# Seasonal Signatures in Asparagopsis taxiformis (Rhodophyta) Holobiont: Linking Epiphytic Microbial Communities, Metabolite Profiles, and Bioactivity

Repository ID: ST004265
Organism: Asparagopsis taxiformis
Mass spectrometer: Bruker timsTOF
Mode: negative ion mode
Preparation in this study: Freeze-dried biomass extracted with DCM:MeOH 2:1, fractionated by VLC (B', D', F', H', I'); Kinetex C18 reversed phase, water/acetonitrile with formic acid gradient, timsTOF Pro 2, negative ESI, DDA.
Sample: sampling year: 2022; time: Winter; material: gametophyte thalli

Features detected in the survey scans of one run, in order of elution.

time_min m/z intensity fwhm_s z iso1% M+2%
8.25 288.7381 8.1e3 8 - - -
8.25 644.6598 6.8e3 7 - - -
8.25 329.2122 6.6e3 5 - - -
8.28 253.2175 2.9e5 12 1 18 -
8.28 205.1598 2.7e5 8 1 15 1
8.28 722.5707 3.1e4 6 1 18 75
8.28 720.5722 2.3e4 7 1 14 -
8.28 160.8431 1.9e4 9 - - -
8.28 238.7536 1.4e4 9 - - -
8.28 658.6568 1.4e4 7 1 14 106
8.28 158.8450 1.1e4 9 - - -
8.28 726.5668 1.0e4 6 - - -
8.28 718.5745 9.9e3 7 - - -
8.28 162.8409 8.4e3 9 - - -
8.28 656.6590 7.8e3 7 - - -
8.28 662.6530 6.9e3 7 - - -
8.28 642.6612 6.4e3 8 - - -
8.31 641.0056 1.1e6 7 1 23 82
8.31 639.0085 5.1e5 7 1 24 -
8.31 645.0001 3.8e5 7 1 23 25
8.31 648.9954 1.4e4 7 - - -
8.31 652.5285 6.1e3 9 - - -
8.33 613.0108 1.4e5 5 1 21 85
8.33 611.0138 6.7e4 5 1 25 -
8.33 617.0052 5.4e4 5 - - -
8.33 619.0024 1.4e4 5 - - -
8.36 676.9641 1.1e4 9 - - -
8.36 674.9668 9.7e3 9 - - -
8.36 678.9615 6.0e3 5 - - -
8.39 126.9050 8.8e5 13 - - -
8.39 499.1928 2.9e4 9 1 26 -
8.39 559.2141 2.8e4 7 1 26 -
8.39 172.9106 2.8e4 8 - - -
8.39 535.1699 2.6e4 8 1 21 33
8.39 545.1987 2.1e4 8 1 23 -
8.39 579.1188 1.8e4 10 1 22 108
8.39 186.9262 1.0e4 10 - - -
8.39 627.1045 6.7e3 10 - - -
8.45 281.2489 1.1e4 14 1 19 -
8.47 303.2332 9.1e4 7 1 22 -
8.49 241.2174 2.3e5 7 1 16 2
8.49 720.9134 3.1e4 7 1 23 71
8.49 718.9166 2.6e4 6 1 21 -
8.49 768.9539 1.1e4 6 - - -
8.49 716.9185 8.7e3 6 - - -
8.49 724.9090 8.3e3 7 - - -
8.49 766.9570 6.1e3 6 - - -
8.52 414.9064 1.6e4 6 - - -
8.52 770.9516 9.9e3 6 - - -
8.52 766.9017 7.4e3 6 - - -
8.52 768.8993 7.2e3 7 - - -
8.54 802.4786 1.1e4 6 - - -
8.54 800.4799 1.0e4 6 - - -
8.54 798.4830 6.7e3 6 - - -
8.57 660.9870 2.0e5 6 1 24 100
8.57 664.9814 1.1e5 6 1 26 34
8.57 658.9901 9.1e4 6 1 24 -
8.57 279.2330 8.9e4 7 1 22 -
8.57 353.3059 2.1e4 8 1 24 -
8.60 634.9131 1.2e4 5 - - -
8.60 632.9156 1.1e4 5 - - -
8.60 636.9104 8.1e3 5 - - -
8.66 301.2174 7.7e4 12 1 23 -
8.68 484.3053 9.8e3 5 1 30 -
8.74 305.1976 4.2e4 33 1 24 9
8.76 740.8950 1.6e4 5 - - -
8.76 738.8975 1.2e4 5 - - -
8.76 742.8923 1.1e4 5 - - -
8.76 744.8898 6.6e3 5 - - -
8.78 352.3219 1.3e4 6 1 26 -
8.78 412.3431 1.3e4 6 1 29 -
8.78 351.2902 9.6e3 7 1 24 -
8.78 543.2957 8.3e3 5 - - -
8.78 683.0941 8.1e3 7 - - -
8.78 669.0784 6.5e3 7 - - -
8.81 267.2329 4.4e4 10 1 17 -
8.81 534.3023 7.6e3 5 - - -
8.85 554.8034 2.5e4 7 - - -
8.85 552.8053 1.6e4 7 - - -
8.85 556.8015 1.6e4 7 - - -
8.85 233.1909 1.0e4 6 - - -
8.85 428.3379 7.6e3 7 1 38 -
8.85 350.3064 6.8e3 9 1 30 -
8.88 305.2487 4.2e4 7 1 21 -
8.88 759.1046 9.9e3 6 - - -
8.88 761.1018 8.7e3 6 - - -
8.90 427.0567 8.5e3 8 - - -
8.98 255.2333 1.1e7 7 1 17 2
8.98 585.5290 8.0e4 10 1 43 11
8.98 533.4557 2.4e4 7 - - -
8.98 561.4382 1.1e4 8 1 39 -
8.98 663.5061 1.1e4 8 1 50 16
8.98 323.2209 1.1e4 8 - - -
8.98 255.4973 9.8e3 7 - - -
8.98 255.5903 9.5e3 5 - - -
8.98 295.2262 8.7e3 8 - - -
8.98 255.5314 8.1e3 5 - - -
8.98 337.2365 7.6e3 8 - - -
8.98 886.5024 6.2e3 7 - - -
9.01 676.2710 1.0e4 33 1 32 -
9.01 729.6257 9.1e3 10 1 59 24
9.04 690.2834 3.2e4 34 1 32 6
9.04 228.8332 9.3e3 12 - - -
9.04 658.2777 8.3e3 19 1 31 -
9.07 672.2938 6.4e3 17 1 31 -
9.13 303.2332 1.5e5 10 1 24 -
9.13 477.3589 7.8e3 7 - - -
9.13 633.5280 7.7e3 7 1 44 -
9.15 489.3011 6.9e3 12 - - -
9.18 281.2488 1.7e6 7 1 20 2
9.18 611.5436 3.2e4 9 1 49 17
9.18 409.2649 8.8e3 61 - - -
9.18 331.0565 8.4e3 9 - - -
9.18 489.1898 7.4e3 54 - - -
9.21 487.1919 6.7e3 56 - - -
9.24 295.2644 1.3e4 11 1 26 -
9.24 680.3180 1.2e4 25 - - -
9.24 640.3027 6.2e3 25 1 31 -
9.27 695.3120 6.3e5 7 1 37 9
9.27 681.2963 3.0e5 5 1 37 8
9.27 671.2674 8.9e3 5 - - -
9.30 700.3244 7.2e4 25 1 31 6
9.33 415.3067 1.3e5 7 1 26 -
9.33 686.3086 1.1e5 25 1 31 5
9.33 401.2908 3.8e4 7 1 25 -
9.33 443.2423 2.7e4 45 1 33 -
9.33 516.2881 7.5e3 28 1 35 -
9.39 307.2646 9.8e4 7 1 22 -
9.39 172.9105 5.9e4 9 - - -
9.39 480.2347 1.5e4 5 - - -
9.39 186.9261 1.1e4 11 - - -
9.39 516.2111 9.6e3 7 - - -
9.39 526.2397 8.4e3 7 - - -
9.42 445.2397 1.2e4 44 1 32 13
9.45 269.2488 2.4e5 9 1 18 2
9.45 407.2655 7.9e4 62 1 29 -
9.45 467.2867 2.5e4 59 1 31 11
9.48 599.5438 9.4e3 9 1 49 -
9.51 453.2711 2.7e4 36 1 31 12
9.51 479.3740 1.0e4 7 - - -
9.51 561.0488 1.0e4 7 - - -
9.54 305.2487 1.3e4 7 - - -
9.57 242.1764 8.5e4 12 1 14 -
9.60 658.2774 3.0e4 12 1 28 5
9.60 672.2930 1.6e4 11 1 32 -
9.66 395.3164 1.2e4 5 - - -
9.69 157.1235 4.3e4 12 1 9 -
9.69 720.2939 6.6e3 10 1 28 -
9.74 295.2644 1.2e5 14 1 21 3
9.88 339.3271 1.1e5 11 1 24 3
9.88 473.2826 4.5e4 7 1 31 -
9.91 658.2775 5.7e4 11 1 33 5
9.91 417.3224 3.6e4 7 1 24 -
9.91 672.2934 2.6e4 11 1 32 -
9.91 403.3070 1.3e4 9 - - -
9.91 680.3179 7.0e3 16 - - -
9.95 283.2646 1.9e6 7 1 19 2
9.95 686.3087 4.2e5 15 1 31 6
9.95 700.3244 1.6e5 15 1 31 6
9.95 613.5599 5.4e4 9 1 46 12
9.95 312.2910 2.9e4 16 1 20 -
9.95 516.2882 2.5e4 15 1 33 -
9.95 640.3031 2.2e4 15 1 31 -
9.95 676.2792 1.4e4 15 1 31 42
9.95 476.2760 1.1e4 15 1 30 -
9.95 496.2822 1.0e4 15 1 28 -
9.95 757.6563 1.0e4 7 1 54 25
9.95 556.3020 8.4e3 15 1 32 -
9.95 391.0212 8.4e3 13 - - -
9.95 666.3026 6.5e3 15 - - -
9.95 332.2972 6.4e3 15 1 24 -
9.95 521.3276 5.9e3 9 - - -
9.98 581.4060 2.4e4 6 - - -
9.98 507.3691 1.0e4 7 - - -
10.01 521.3917 5.0e4 103 1 32 -
10.01 365.3428 9.8e3 12 1 29 -
10.04 405.2863 6.5e3 68 - - -
10.07 309.2802 1.2e5 8 1 21 -
10.15 667.3143 7.2e3 6 - - -
10.15 665.3186 7.0e3 5 - - -
10.15 625.3869 6.4e3 6 - - -
10.17 585.1990 1.2e4 6 1 34 50
10.17 631.2041 7.8e3 6 - - -
10.17 583.2012 7.3e3 6 - - -
10.17 124.9245 6.2e3 10 - - -
10.20 451.2932 1.1e4 114 1 30 -
10.22 672.2934 8.7e3 12 - - -
10.22 679.3966 7.9e3 7 - - -
10.25 720.2942 1.2e4 11 1 28 -
10.25 293.1763 6.0e3 201 1 23 -
10.29 693.4128 1.3e4 8 - - -
10.29 827.5524 1.3e4 9 - - -
10.29 335.2960 1.2e4 8 - - -
10.32 311.2958 7.0e4 8 - - -
10.35 697.4065 1.9e4 8 1 39 -
10.38 389.3093 1.3e5 81 1 31 7
10.38 367.3580 2.7e4 15 1 31 -
10.38 459.3268 2.1e4 9 1 38 -
10.41 375.2937 9.0e4 74 1 28 6
10.41 365.3427 1.0e4 18 1 29 -
